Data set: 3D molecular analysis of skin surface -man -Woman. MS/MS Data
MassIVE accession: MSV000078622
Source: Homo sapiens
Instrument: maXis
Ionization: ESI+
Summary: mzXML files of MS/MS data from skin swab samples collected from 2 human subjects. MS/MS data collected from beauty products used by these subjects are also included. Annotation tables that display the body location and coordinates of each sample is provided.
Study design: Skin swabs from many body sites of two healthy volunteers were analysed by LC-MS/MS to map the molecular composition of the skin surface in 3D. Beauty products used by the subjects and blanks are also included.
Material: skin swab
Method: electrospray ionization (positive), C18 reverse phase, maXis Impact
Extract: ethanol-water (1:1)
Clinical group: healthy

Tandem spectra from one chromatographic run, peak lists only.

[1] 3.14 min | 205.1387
(115.052;40)
(131.052;40)
(145.062;42)
(147.045;34)
(164.169;49)
(168.054;39)
(171.101;100)
(185.080;46)
(188.168;33)
(190.063;51)

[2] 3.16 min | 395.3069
(129.066;36)
(162.060;36)
(185.817;33)
(211.092;57)
(227.088;34)
(230.123;35)
(252.118;33)
(267.193;35)
(300.136;35)
(393.185;100)

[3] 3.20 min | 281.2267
(107.049;100)
(121.066;69)
(125.014;75)
(147.081;79)
(187.113;56)
(235.065;67)
(239.139;57)
(247.097;55)
(268.091;60)
(279.147;67)

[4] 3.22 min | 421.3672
(106.035;59)
(181.049;51)
(183.031;60)
(208.837;66)
(212.073;62)
(393.252;57)
(401.180;52)
(403.134;71)
(412.742;100)
(415.221;87)

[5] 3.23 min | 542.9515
(133.084;36)
(146.094;27)
(181.046;47)
(184.131;30)
(371.211;25)
(490.263;28)
(531.815;100)
(532.310;40)
(534.293;40)
(534.798;32)

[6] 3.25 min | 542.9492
(119.083;33)
(133.082;51)
(307.206;33)
(343.117;35)
(393.208;48)
(532.322;39)
(533.606;39)
(534.300;87)
(534.800;67)
(540.321;100)

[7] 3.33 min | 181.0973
(81.086;33)
(97.968;37)
(98.981;33)
(114.109;35)
(123.041;48)
(140.956;32)
(145.935;33)
(153.058;49)
(156.136;100)
(164.934;42)

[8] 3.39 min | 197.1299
(110.975;59)
(125.983;48)
(131.013;60)
(134.036;44)
(141.967;56)
(155.962;46)
(181.087;47)
(186.058;56)
(195.097;100)
(195.139;45)

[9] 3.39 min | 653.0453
(133.085;74)
(340.123;59)
(483.134;66)
(531.658;62)
(612.330;60)
(617.363;66)
(620.367;100)
(624.354;64)
(650.896;84)
(651.203;60)

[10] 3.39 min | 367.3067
(165.088;60)
(193.057;49)
(217.092;49)
(251.121;64)
(337.107;50)
(349.196;66)
(351.166;50)
(365.132;52)
(365.197;100)
(365.224;53)

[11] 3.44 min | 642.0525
(163.096;79)
(240.099;91)
(278.096;76)
(357.142;78)
(444.076;82)
(633.360;100)
(639.293;81)
(639.338;79)
(640.093;81)
(640.138;82)

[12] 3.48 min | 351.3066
(144.037;45)
(184.944;59)
(219.175;43)
(235.095;100)
(277.106;72)
(293.139;74)
(295.801;45)
(318.028;43)
(332.116;44)
(334.215;49)

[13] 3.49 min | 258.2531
(109.066;52)
(128.064;43)
(133.089;55)
(144.054;45)
(168.026;45)
(171.076;100)
(171.096;43)
(179.039;49)
(235.042;44)
(237.069;53)

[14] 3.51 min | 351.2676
(123.083;51)
(215.065;50)
(229.116;48)
(262.748;45)
(279.173;46)
(283.890;59)
(284.817;47)
(290.229;49)
(349.164;100)
(349.200;78)

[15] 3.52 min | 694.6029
(207.845;71)
(272.202;62)
(317.173;65)
(323.135;66)
(325.103;66)
(393.214;96)
(429.112;100)
(585.218;91)
(676.305;74)
(687.419;75)

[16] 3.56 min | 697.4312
(181.046;100)
(201.082;72)
(207.120;76)
(351.199;92)
(355.126;76)
(367.726;80)
(514.153;79)
(586.944;87)
(690.009;77)
(695.231;86)

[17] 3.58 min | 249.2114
(106.041;71)
(129.118;80)
(135.084;73)
(167.986;100)
(176.140;77)
(189.157;74)
(201.113;85)
(204.076;76)
(209.043;82)
(221.044;86)

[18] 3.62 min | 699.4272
(207.066;56)
(294.095;52)
(309.127;54)
(373.195;57)
(549.510;81)
(630.208;54)
(686.991;59)
(696.206;53)
(697.677;52)
(697.730;100)

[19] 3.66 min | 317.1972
(107.052;62)
(120.914;83)
(122.067;81)
(149.057;61)
(160.084;71)
(161.136;69)
(201.159;71)
(202.023;68)
(299.144;79)
(315.221;100)

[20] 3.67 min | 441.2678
(167.071;84)
(211.080;84)
(236.099;85)
(278.130;87)
(293.223;88)
(301.100;88)
(389.272;88)
(423.221;91)
(438.249;100)
(439.225;90)

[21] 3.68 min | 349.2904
(119.089;98)
(181.081;74)
(188.113;76)
(189.110;91)
(223.126;79)
(224.164;88)
(235.099;81)
(289.104;97)
(304.093;100)
(313.155;76)

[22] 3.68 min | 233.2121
(115.050;99)
(131.051;66)
(143.048;63)
(149.016;84)
(190.064;100)
(199.073;66)
(203.074;63)
(206.096;91)
(209.072;100)
(217.159;65)

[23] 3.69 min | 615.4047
(107.052;27)
(198.086;23)
(212.084;28)
(387.139;32)
(441.149;100)
(463.108;23)
(501.130;26)
(515.142;26)
(613.216;29)
(613.342;38)

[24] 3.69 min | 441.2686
(128.840;59)
(157.082;61)
(167.052;61)
(214.129;63)
(232.129;100)
(254.140;59)
(333.164;63)
(381.140;72)
(439.246;69)
(439.255;75)

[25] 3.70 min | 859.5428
(127.987;12)
(182.057;13)
(189.055;13)
(308.103;12)
(403.158;11)
(441.150;100)
(442.154;28)
(456.464;12)
(653.209;13)
(696.622;13)

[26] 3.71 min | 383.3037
(150.030;71)
(210.115;69)
(238.097;71)
(260.084;84)
(267.174;99)
(321.115;74)
(325.007;76)
(333.208;79)
(376.389;93)
(381.184;100)

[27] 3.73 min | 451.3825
(150.072;52)
(205.092;50)
(208.038;57)
(321.172;54)
(323.233;54)
(348.241;59)
(402.091;51)
(417.198;56)
(433.259;66)
(449.246;100)

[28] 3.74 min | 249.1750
(111.041;58)
(115.054;100)
(128.894;65)
(142.119;60)
(144.956;68)
(146.999;64)
(184.036;73)
(201.012;68)
(218.131;76)
(236.102;61)

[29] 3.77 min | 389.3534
(183.044;71)
(222.247;80)
(310.178;76)
(337.109;92)
(340.124;68)
(343.711;86)
(350.774;70)
(351.117;100)
(369.134;92)
(370.096;75)

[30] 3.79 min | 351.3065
(189.126;43)
(212.139;36)
(226.775;32)
(253.180;35)
(256.066;33)
(257.124;39)
(307.680;34)
(315.686;34)
(318.659;40)
(349.197;100)

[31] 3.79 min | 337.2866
(123.080;81)
(180.076;72)
(184.106;74)
(239.061;75)
(242.102;64)
(251.101;65)
(253.034;75)
(268.064;87)
(319.207;65)
(335.184;100)

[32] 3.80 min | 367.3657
(117.089;38)
(123.041;47)
(125.093;40)
(145.071;38)
(224.134;40)
(243.217;36)
(265.126;40)
(334.200;37)
(335.183;43)
(365.189;100)

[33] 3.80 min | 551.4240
(136.036;60)
(191.069;61)
(243.159;62)
(264.803;70)
(265.137;100)
(293.175;64)
(358.094;60)
(421.676;58)
(424.144;63)
(536.214;62)

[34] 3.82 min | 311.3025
(141.093;55)
(146.977;54)
(159.115;54)
(193.134;54)
(193.160;100)
(211.170;69)
(225.079;61)
(275.197;71)
(293.211;67)
(309.211;56)

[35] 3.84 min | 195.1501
(109.062;92)
(120.077;31)
(121.078;83)
(133.100;77)
(145.099;100)
(166.099;67)
(170.968;98)
(176.095;92)
(178.132;88)

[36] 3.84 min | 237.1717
(99.983;100)
(108.098;70)
(108.996;61)
(119.082;58)
(123.118;81)
(163.071;74)
(195.100;68)
(201.003;58)
(206.096;67)
(219.939;49)

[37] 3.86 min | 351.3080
(113.055;42)
(135.078;44)
(151.107;66)
(212.137;70)
(266.968;42)
(315.192;57)
(317.206;55)
(349.198;100)
(349.244;43)
(349.694;44)

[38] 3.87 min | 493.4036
(137.057;51)
(151.041;50)
(239.123;52)
(254.086;50)
(259.132;52)
(273.187;54)
(387.103;53)
(401.194;54)
(473.228;54)
(491.257;100)

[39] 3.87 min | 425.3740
(133.098;55)
(139.070;60)
(177.058;54)
(214.995;60)
(232.126;64)
(275.125;55)
(417.157;65)
(423.194;58)
(423.231;100)
(423.267;59)

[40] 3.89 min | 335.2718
(99.064;84)
(135.925;64)
(167.068;66)
(203.105;63)
(233.036;67)
(241.087;61)
(247.115;73)
(304.013;69)
(319.211;79)
(333.164;100)

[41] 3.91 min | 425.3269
(217.086;60)
(267.154;62)
(292.715;60)
(366.114;62)
(370.207;74)
(382.221;62)
(395.112;66)
(423.200;78)
(423.233;100)
(423.273;79)

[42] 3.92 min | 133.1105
(102.101;79)
(106.066;65)
(113.968;100)
(114.102;71)
(116.966;96)
(118.058;67)
(121.962;100)
(131.047;89)
(131.156;44)

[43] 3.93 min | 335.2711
(137.071;74)
(182.084;75)
(203.071;62)
(218.092;85)
(227.078;68)
(277.904;67)
(281.031;62)
(303.111;62)
(333.199;100)
(333.273;68)

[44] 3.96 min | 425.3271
(190.080;33)
(251.145;40)
(259.225;33)
(309.162;38)
(347.999;40)
(398.246;37)
(408.207;31)
(423.140;27)
(423.197;47)
(423.235;100)

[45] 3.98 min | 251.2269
(161.090;51)
(168.976;82)
(190.088;79)
(208.233;68)
(210.124;91)
(211.983;100)
(212.113;77)
(215.199;68)
(233.151;68)
(236.099;60)

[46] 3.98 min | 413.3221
(107.087;92)
(108.994;75)
(151.041;78)
(245.171;88)
(271.110;100)
(289.219;88)
(339.214;80)
(393.247;93)
(397.171;88)
(411.191;83)

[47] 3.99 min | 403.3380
(155.064;95)
(162.067;87)
(163.071;85)
(166.089;87)
(174.026;82)
(215.126;85)
(297.076;91)
(298.071;100)
(327.184;84)
(377.212;95)

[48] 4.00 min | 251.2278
(101.070;33)
(135.115;33)
(137.083;36)
(141.998;33)
(158.863;39)
(189.162;38)
(207.103;34)
(233.149;100)
(245.115;39)
(249.142;60)

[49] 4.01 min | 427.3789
(163.077;74)
(207.060;66)
(279.210;71)
(313.125;69)
(371.226;69)
(377.131;74)
(383.109;70)
(392.135;69)
(401.653;68)
(425.228;100)

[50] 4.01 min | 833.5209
(251.098;81)
(294.089;57)
(305.114;53)
(335.184;60)
(384.204;62)
(427.265;55)
(605.228;83)
(741.963;63)
(821.045;55)
(831.287;100)

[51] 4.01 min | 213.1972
(133.103;76)
(147.122;57)
(152.036;62)
(153.093;96)
(155.108;57)
(179.065;81)
(197.154;74)
(209.055;100)
(211.127;85)
(211.167;71)

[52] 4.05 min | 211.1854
(141.018;65)
(154.843;33)
(159.086;94)
(161.090;81)
(170.976;60)
(175.112;96)
(175.143;77)
(177.053;100)
(181.081;83)

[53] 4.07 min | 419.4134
(79.108;65)
(129.064;65)
(181.054;67)
(195.142;76)
(269.173;72)
(296.287;75)
(342.800;65)
(401.291;69)
(409.129;75)
(417.255;100)

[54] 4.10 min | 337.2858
(173.059;68)
(187.069;66)
(201.066;89)
(202.145;75)
(213.161;71)
(219.025;91)
(229.174;95)
(264.150;100)
(309.166;71)
(322.208;86)

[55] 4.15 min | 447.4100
(121.097;89)
(183.152;80)
(231.111;85)
(263.165;80)
(339.980;84)
(368.142;85)
(399.272;77)
(432.174;90)
(433.233;100)
(445.216;85)

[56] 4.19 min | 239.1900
(105.032;79)
(108.938;16)
(117.074;11)
(117.093;20)
(141.068;15)
(147.115;20)
(163.073;100)
(164.079;43)
(220.997;16)
(237.144;18)

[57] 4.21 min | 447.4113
(123.037;75)
(166.089;68)
(207.055;100)
(211.099;82)
(227.064;78)
(237.115;80)
(253.161;77)
(307.119;70)
(307.915;83)
(400.135;82)

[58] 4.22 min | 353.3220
(107.875;33)
(109.058;35)
(121.102;32)
(142.922;34)
(175.935;45)
(269.207;35)
(315.192;34)
(334.248;35)
(351.211;100)
(351.405;40)

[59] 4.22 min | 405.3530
(107.085;19)
(171.099;17)
(217.140;24)
(245.137;36)
(286.165;13)
(369.227;26)
(387.236;100)
(388.241;23)
(389.237;11)
(403.171;12)

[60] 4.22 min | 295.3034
(95.090;34)
(107.049;32)
(125.096;32)
(151.110;31)
(160.133;100)
(233.064;38)
(265.209;34)
(277.215;48)
(293.172;31)
(293.246;43)
